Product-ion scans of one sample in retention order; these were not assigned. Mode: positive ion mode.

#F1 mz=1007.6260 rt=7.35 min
[104.1057,4]
[124.0155,5]
[184.0740,8]
[216.0645,5]
[341.3092,7]
[421.2683,4]
[464.3090,10]
[465.3194,5]
[482.2286,4]
[482.3246,51]
[483.3249,15]
[506.3613,5]
[524.3724,100]
[525.3737,18]
[526.2894,17]
[526.3743,7]
[527.1737,4]
[527.3034,9]
[536.2262,4]
[546.3574,4]
[560.4951,4]
[627.5342,7]

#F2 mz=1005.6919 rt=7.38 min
[184.0719,6]
[204.0798,4]
[252.1116,4]
[305.1510,5]
[341.3015,8]
[342.3052,5]
[395.2414,4]
[464.3214,6]
[482.3272,20]
[483.3295,11]
[504.3050,7]
[520.2773,4]
[524.3710,100]
[525.3767,38]
[526.2898,13]
[526.3781,10]
[527.2877,7]
[528.3755,4]
[546.3565,5]
[546.4667,4]
[547.3531,5]
[548.3017,9]

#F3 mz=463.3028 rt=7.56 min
[98.0372,4]
[107.0508,4]
[109.0989,3]
[112.0471,7]
[115.0731,4]
[121.0645,4]
[128.0456,4]
[154.9379,4]
[156.0737,4]
[164.9219,3]
[183.0873,4]
[184.0866,4]
[187.0843,4]
[189.1045,4]
[197.1875,4]
[215.0981,6]
[293.2368,4]
[294.3161,17]
[312.3213,6]
[313.3243,3]
[337.1647,5]
[463.3019,100]

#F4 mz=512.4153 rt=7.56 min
[86.0950,15]
[89.0573,14]
[104.1044,61]
[133.0838,100]
[140.0684,16]
[155.0567,17]
[167.9799,20]
[174.1246,18]
[177.1110,27]
[184.0708,54]
[198.2272,14]
[239.1549,26]
[240.1550,14]
[247.1643,14]
[258.2855,15]
[284.2622,15]
[327.2024,32]
[340.2971,14]
[341.3038,31]
[509.3304,16]
[510.3881,38]
[510.5638,29]

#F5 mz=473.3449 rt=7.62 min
[100.0766,9]
[133.0926,9]
[136.0581,9]
[146.0742,9]
[159.0074,10]
[162.9469,9]
[171.1290,12]
[173.0614,10]
[184.0705,11]
[184.1082,9]
[185.0751,10]
[187.0382,9]
[253.0904,10]
[267.0694,9]
[270.3245,11]
[282.3519,12]
[290.2999,11]
[314.9222,10]
[331.2279,12]
[432.2106,9]
[436.2202,9]
[473.3456,100]

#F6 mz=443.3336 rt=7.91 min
[86.0987,13]
[95.0794,10]
[99.0391,10]
[107.0817,10]
[119.0866,11]
[121.0645,10]
[121.1004,12]
[123.0697,14]
[132.0980,10]
[145.0692,10]
[149.0976,13]
[158.0887,10]
[160.0116,10]
[175.1438,10]
[213.2392,11]
[215.0894,10]
[223.2109,11]
[242.1711,17]
[272.2856,11]
[330.8081,10]
[338.3052,10]
[443.3342,100]

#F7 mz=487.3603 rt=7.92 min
[97.0629,10]
[105.0691,13]
[109.1008,11]
[110.0643,10]
[131.0820,11]
[151.0726,15]
[205.1548,10]
[207.0611,14]
[207.1240,12]
[212.1218,16]
[219.1696,10]
[222.1164,12]
[224.8503,10]
[231.1383,9]
[301.1492,10]
[302.1366,9]
[331.8683,10]
[359.0934,10]
[361.3079,9]
[369.2098,12]
[485.5073,9]
[487.3644,100]

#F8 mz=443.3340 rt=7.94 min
[72.9712,11]
[86.0943,11]
[106.0843,11]
[118.0850,10]
[133.1005,18]
[142.9429,11]
[159.0776,12]
[163.0179,10]
[177.0484,10]
[196.1143,11]
[227.2023,12]
[231.9429,13]
[239.0596,11]
[242.1708,10]
[251.2311,17]
[261.1340,10]
[297.2662,10]
[319.2227,11]
[340.8988,11]
[347.1222,11]
[368.3434,12]
[443.3341,100]

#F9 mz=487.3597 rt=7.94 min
[130.0609,13]
[135.1183,12]
[148.0896,12]
[155.0641,11]
[171.0120,15]
[176.0395,11]
[186.0797,12]
[200.0169,12]
[208.1008,11]
[217.7945,11]
[231.1444,15]
[243.0873,11]
[255.2294,12]
[264.2635,15]
[283.3280,13]
[286.3271,15]
[288.1464,11]
[295.2794,17]
[370.2534,11]
[443.3274,11]
[484.3649,12]
[487.3598,100]

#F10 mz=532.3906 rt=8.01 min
[109.0325,14]
[119.0889,14]
[133.0629,15]
[135.0791,13]
[148.0825,13]
[175.1098,15]
[184.0813,17]
[194.9998,16]
[215.1450,12]
[221.1519,12]
[251.1686,17]
[259.2979,14]
[265.1418,13]
[281.2109,13]
[292.1965,14]
[391.3225,14]
[428.1704,16]
[435.3698,18]
[487.3361,13]
[489.2934,19]
[530.4053,15]
[532.3895,100]

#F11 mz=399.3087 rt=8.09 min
[80.9435,13]
[86.0952,13]
[109.1010,12]
[118.9697,11]
[137.0967,11]
[161.0369,11]
[161.1454,11]
[175.0205,12]
[184.0735,14]
[233.1194,11]
[239.2413,13]
[253.2172,11]
[291.2697,11]
[296.3020,20]
[298.2728,14]
[301.1394,15]
[311.2927,13]
[318.2899,11]
[336.2651,13]
[354.2999,13]
[397.2074,17]
[399.3097,100]

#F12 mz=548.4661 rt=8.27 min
[98.9798,13]
[113.1325,14]
[140.0724,14]
[167.0144,14]
[181.0357,13]
[181.1293,13]
[195.0109,13]
[201.1658,13]
[219.1728,42]
[220.1813,18]
[232.0977,13]
[270.2788,100]
[271.2813,34]
[308.1686,14]
[310.2008,15]
[334.2886,14]
[351.3054,13]
[381.2895,13]
[398.2777,14]
[545.4005,36]
[546.3958,25]
[548.4684,52]

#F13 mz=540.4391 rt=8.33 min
[89.0548,9]
[90.0587,9]
[100.9836,9]
[133.0842,23]
[140.1086,9]
[169.0849,14]
[197.0789,8]
[253.1412,8]
[253.2699,15]
[256.2641,12]
[264.2666,100]
[265.2743,15]
[270.2790,80]
[272.2860,11]
[282.2765,8]
[282.3255,11]
[283.1778,9]
[313.2598,8]
[341.2098,8]
[383.3728,8]
[537.5747,9]
[538.5868,13]

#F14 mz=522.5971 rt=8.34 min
[82.9409,12]
[95.0698,9]
[96.0785,9]
[121.0581,9]
[130.0488,13]
[142.0850,13]
[194.1680,10]
[213.0828,13]
[219.1846,13]
[229.8530,10]
[252.2700,10]
[264.2638,23]
[271.2832,11]
[298.3139,9]
[313.2773,12]
[327.2462,12]
[342.3064,11]
[365.3476,12]
[383.3500,21]
[491.3818,12]
[497.3794,10]
[522.5973,100]

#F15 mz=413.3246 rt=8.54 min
[75.9908,8]
[84.0856,6]
[86.0953,6]
[93.0745,7]
[95.0836,7]
[121.0645,8]
[125.0028,7]
[150.9901,7]
[168.1753,9]
[184.0735,11]
[242.2768,6]
[264.2632,10]
[270.2200,8]
[291.3008,6]
[298.2630,6]
[337.8057,6]
[349.3342,7]
[356.2601,6]
[395.2912,6]
[398.3896,8]
[410.7719,7]
[413.3247,100]

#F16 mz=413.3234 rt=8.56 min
[77.0375,12]
[86.0879,10]
[107.0820,21]
[107.0984,15]
[111.0973,11]
[123.1097,10]
[134.9546,10]
[136.1164,10]
[149.1339,11]
[172.1164,11]
[183.0044,11]
[184.0708,21]
[187.9941,10]
[263.1924,10]
[264.2632,17]
[265.2784,10]
[267.2324,11]
[271.1396,12]
[327.0829,10]
[371.2533,12]
[395.3994,11]
[413.3263,100]

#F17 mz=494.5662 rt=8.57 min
[91.0489,6]
[111.1140,7]
[119.0458,9]
[120.0817,8]
[125.0650,7]
[133.0860,8]
[135.0701,7]
[161.0926,7]
[171.1268,7]
[184.0716,14]
[225.1074,8]
[247.1368,10]
[251.0490,7]
[254.2941,7]
[260.2467,7]
[264.2674,9]
[345.3366,6]
[363.1703,10]
[430.3333,13]
[476.8273,7]
[477.2217,7]
[494.5654,100]

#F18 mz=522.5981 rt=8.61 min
[104.1037,6]
[119.0847,6]
[122.0707,8]
[142.0305,6]
[184.0717,12]
[207.2446,6]
[223.1519,6]
[225.1459,6]
[244.0587,7]
[247.2459,7]
[264.2652,6]
[268.3111,7]
[270.2726,6]
[270.3229,7]
[287.3140,7]
[320.3291,6]
[383.3530,8]
[407.3419,6]
[431.3272,10]
[462.9439,6]
[519.5795,6]
[522.5979,100]

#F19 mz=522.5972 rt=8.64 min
[99.0769,6]
[99.1126,7]
[116.0735,7]
[133.0836,7]
[140.0663,8]
[141.0963,7]
[176.1506,6]
[184.0717,7]
[210.1594,6]
[227.0619,7]
[264.2671,7]
[270.3264,6]
[284.2963,10]
[306.2559,6]
[321.1974,7]
[356.3908,6]
[358.0928,6]
[383.3596,6]
[384.3484,6]
[497.4461,8]
[520.4907,6]
[522.5966,100]

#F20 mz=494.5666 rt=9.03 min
[68.9723,3]
[85.0983,3]
[86.0914,3]
[117.0542,2]
[184.0733,7]
[192.0271,3]
[217.1937,2]
[228.9376,3]
[241.9142,2]
[243.1370,3]
[265.1497,3]
[270.3188,5]
[283.2880,3]
[295.3000,3]
[339.2897,3]
[360.0058,3]
[378.3411,3]
[389.1898,2]
[434.3706,3]
[450.3912,3]
[492.2939,4]
[494.5655,100]

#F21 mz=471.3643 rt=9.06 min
[107.0879,12]
[111.0802,12]
[115.0710,9]
[116.0390,8]
[118.0818,12]
[122.0596,9]
[140.0684,9]
[156.1006,9]
[161.0922,8]
[169.1015,10]
[173.0770,9]
[177.0934,9]
[203.1723,9]
[224.1713,10]
[267.2708,9]
[308.8246,10]
[409.3095,10]
[450.2349,9]
[456.3461,10]
[468.5113,10]
[469.2633,8]
[471.3639,100]

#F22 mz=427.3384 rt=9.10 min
[79.0481,10]
[95.0795,10]
[98.0584,11]
[107.0817,11]
[119.0815,10]
[132.1037,12]
[133.0972,10]
[137.1338,11]
[140.1014,12]
[147.0899,10]
[165.1237,17]
[184.0767,9]
[209.1460,10]
[315.1164,10]
[324.2950,13]
[324.3270,20]
[325.3259,10]
[326.3097,15]
[363.3249,10]
[368.4123,10]
[381.2892,10]
[427.3392,100]

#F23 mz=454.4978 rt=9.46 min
[101.0715,14]
[111.1161,14]
[112.0463,15]
[157.0785,15]
[172.1789,15]
[181.1723,14]
[184.0735,15]
[198.7710,15]
[215.0899,14]
[226.2502,22]
[230.2180,15]
[251.1465,19]
[255.2553,15]
[259.2796,15]
[264.2704,14]
[269.1888,18]
[301.2603,15]
[321.2759,14]
[389.1825,14]
[437.4881,19]
[452.3852,14]
[454.4998,100]

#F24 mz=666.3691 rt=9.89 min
[138.0130,4]
[147.1151,4]
[175.0134,4]
[213.1613,4]
[215.1431,4]
[223.0493,9]
[224.0563,4]
[264.2668,8]
[271.2040,6]
[279.1130,20]
[335.1767,19]
[336.1823,4]
[433.1519,11]
[453.1193,10]
[509.1843,36]
[510.1876,10]
[511.1909,4]
[565.2484,24]
[566.2504,9]
[621.3120,100]
[622.3145,39]
[623.3199,9]

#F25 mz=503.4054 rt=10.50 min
[100.9834,31]
[116.0476,29]
[124.0840,25]
[138.1202,24]
[166.0983,25]
[256.2680,33]
[266.2967,24]
[268.2889,25]
[284.2964,55]
[294.2487,28]
[296.1340,28]
[309.2780,26]
[324.3969,29]
[371.3328,33]
[413.3006,29]
[415.3033,27]
[430.4229,24]
[462.3660,28]
[489.1892,26]
[500.5136,36]
[501.4178,100]
[503.4108,46]

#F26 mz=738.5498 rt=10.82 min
[184.0714,50]
[185.0724,6]
[212.2539,5]
[229.0974,5]
[230.1487,4]
[283.1011,4]
[306.2769,5]
[331.1417,4]
[419.4465,5]
[466.3592,5]
[556.5177,5]
[595.5170,6]
[599.5160,5]
[601.5120,7]
[601.5620,5]
[607.4266,5]
[636.5801,5]
[664.4427,5]
[708.1435,5]
[735.4928,6]
[735.5811,9]
[738.5485,100]

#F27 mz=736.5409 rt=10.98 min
[111.1139,17]
[124.0831,17]
[184.0723,100]
[185.0786,17]
[208.1096,17]
[226.1610,15]
[269.2416,21]
[303.2678,17]
[315.2823,17]
[321.2756,17]
[383.2909,21]
[481.4125,18]
[495.2624,30]
[551.3268,24]
[552.3222,22]
[591.5114,18]
[607.3870,43]
[607.5022,18]
[641.4887,16]
[663.4453,19]
[664.4514,26]
[734.6064,22]

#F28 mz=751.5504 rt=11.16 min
[86.0923,23]
[88.1099,16]
[90.0895,22]
[94.0626,14]
[134.0851,17]
[171.1394,14]
[183.9896,14]
[184.0724,100]
[240.2290,15]
[309.3105,15]
[365.0775,20]
[387.2901,18]
[495.2687,14]
[551.3257,47]
[552.3348,14]
[552.4014,16]
[589.5402,21]
[607.3915,46]
[608.3862,15]
[663.4517,56]
[664.4492,35]
[749.6307,15]

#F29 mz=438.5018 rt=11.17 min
[101.0695,17]
[130.0647,13]
[135.1139,11]
[160.1201,13]
[175.1416,13]
[181.1268,14]
[187.0901,11]
[187.1527,11]
[214.2452,13]
[226.2150,13]
[244.1644,11]
[271.1753,11]
[291.3037,12]
[335.2890,12]
[338.7155,11]
[379.3940,11]
[392.1448,11]
[393.3030,10]
[396.3246,16]
[403.3040,12]
[403.3479,13]
[438.5043,100]

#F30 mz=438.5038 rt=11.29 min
[83.0796,12]
[105.0837,12]
[113.1348,11]
[122.1039,15]
[123.1120,13]
[124.0866,12]
[135.0956,12]
[139.1153,12]
[151.1098,13]
[151.1470,12]
[179.1553,15]
[179.1793,13]
[184.1141,13]
[205.1070,16]
[220.1779,12]
[228.1058,12]
[258.2464,12]
[271.1724,15]
[293.2480,12]
[326.1725,12]
[394.3488,14]
[438.5044,100]

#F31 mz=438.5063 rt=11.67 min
[93.0766,11]
[99.0773,14]
[113.0949,13]
[135.1213,16]
[139.1086,15]
[140.0692,15]
[148.0880,12]
[201.1609,11]
[216.2174,14]
[275.9633,12]
[313.1590,11]
[337.1454,11]
[342.3078,11]
[345.2120,11]
[364.1645,13]
[385.3892,15]
[396.4191,12]
[398.0849,11]
[436.3303,13]
[436.3801,13]
[436.4756,11]
[438.5032,100]

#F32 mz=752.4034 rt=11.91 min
[81.0686,8]
[97.0981,10]
[117.0648,9]
[131.1002,10]
[164.0077,9]
[184.0726,25]
[223.1574,8]
[269.1685,10]
[453.4036,10]
[460.2651,8]
[690.6364,8]
[708.0676,9]
[709.3779,100]
[710.3827,52]
[710.5187,9]
[711.2554,12]
[711.3768,40]
[712.3781,45]
[712.4752,8]
[727.0821,9]
[748.5386,8]
[748.6594,9]

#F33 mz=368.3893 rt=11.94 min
[101.0638,15]
[102.0856,11]
[109.0972,11]
[111.1164,14]
[124.0868,12]
[129.1237,12]
[130.1580,15]
[137.0971,13]
[147.1749,13]
[161.1358,12]
[179.1051,16]
[179.1796,15]
[226.2486,11]
[228.1512,12]
[230.1338,16]
[270.1852,12]
[285.1558,12]
[299.2770,14]
[324.3210,33]
[353.3849,11]
[366.3682,12]
[368.3916,100]

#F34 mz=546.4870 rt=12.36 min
[101.0658,32]
[107.0801,30]
[124.0912,32]
[174.1333,41]
[207.1108,31]
[207.2081,34]
[231.1727,29]
[252.1405,29]
[263.0543,32]
[265.3192,29]
[296.3338,48]
[310.3615,30]
[343.2203,29]
[403.3571,38]
[458.2994,33]
[500.4492,29]
[501.2232,35]
[527.4860,32]
[529.4738,31]
[544.4074,29]
[544.4482,30]
[546.4868,100]

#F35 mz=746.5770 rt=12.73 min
[84.1077,13]
[109.0994,16]
[113.1299,15]
[142.0264,16]
[147.9937,13]
[149.1301,13]
[164.0077,16]
[166.0916,14]
[184.0725,81]
[213.1622,16]
[266.2529,21]
[301.2166,14]
[347.2132,18]
[472.5068,15]
[482.3706,14]
[532.6351,13]
[603.5308,27]
[605.5510,100]
[606.5558,49]
[606.6552,15]
[610.3278,13]
[675.6727,13]

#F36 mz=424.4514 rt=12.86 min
[109.0594,12]
[124.0841,12]
[138.9673,10]
[153.0878,10]
[159.0827,11]
[177.1226,11]
[200.2019,19]
[200.2392,11]
[201.2045,10]
[213.1088,12]
[221.2346,12]
[223.0270,11]
[228.2265,10]
[259.2531,13]
[314.3300,11]
[324.3188,13]
[387.3215,13]
[406.0467,10]
[408.4708,17]
[422.3961,11]
[422.4337,13]
[424.4566,100]

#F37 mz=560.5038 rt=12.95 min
[132.1088,13]
[151.1051,11]
[163.1354,11]
[166.0913,11]
[202.1375,11]
[207.1193,12]
[239.2451,11]
[263.1574,12]
[303.8819,11]
[362.2700,12]
[379.6931,12]
[403.3929,11]
[461.3960,13]
[487.3509,12]
[494.2648,11]
[516.5270,11]
[522.6270,11]
[523.5668,11]
[557.4796,11]
[558.5422,12]
[558.5816,17]
[560.5013,100]

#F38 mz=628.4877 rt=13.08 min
[61.9760,12]
[117.0542,15]
[124.0836,13]
[124.1085,17]
[125.0723,13]
[247.1614,17]
[264.2684,12]
[275.1207,12]
[278.2387,20]
[286.3274,16]
[313.2807,16]
[321.3433,12]
[327.2533,14]
[329.2088,13]
[344.3025,12]
[387.2211,15]
[492.8676,16]
[496.3600,12]
[560.5010,100]
[560.5721,12]
[561.4985,41]
[625.3647,12]

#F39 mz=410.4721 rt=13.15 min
[98.9821,8]
[101.0676,12]
[108.0531,8]
[121.0977,8]
[125.0012,7]
[130.1601,9]
[132.1041,9]
[136.0840,9]
[155.1637,7]
[158.1568,8]
[165.0858,8]
[165.1168,9]
[184.0733,19]
[185.0699,8]
[193.1172,8]
[213.1238,7]
[222.0046,8]
[264.2645,15]
[327.1570,7]
[362.2393,8]
[369.2111,7]
[410.4708,100]

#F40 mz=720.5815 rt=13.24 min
[81.0705,7]
[86.0952,7]
[123.1184,6]
[124.0806,7]
[139.0287,7]
[177.1227,7]
[178.0101,6]
[180.0901,6]
[184.0715,100]
[185.0737,24]
[186.0962,7]
[230.0942,6]
[239.2380,6]
[250.0733,6]
[308.3037,6]
[324.2541,7]
[328.3223,6]
[440.7076,6]
[494.5772,6]
[577.5126,32]
[578.5208,12]
[578.6092,6]

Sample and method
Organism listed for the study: Pseudomonas aeruginosa group
Instrument: maXis
Material: sputum culture in artificial CF medium
Setting: pH 5.5
Health: cystic fibrosis
Project: WinCF pH Experiments
Keywords: cystic fibrosis
Repository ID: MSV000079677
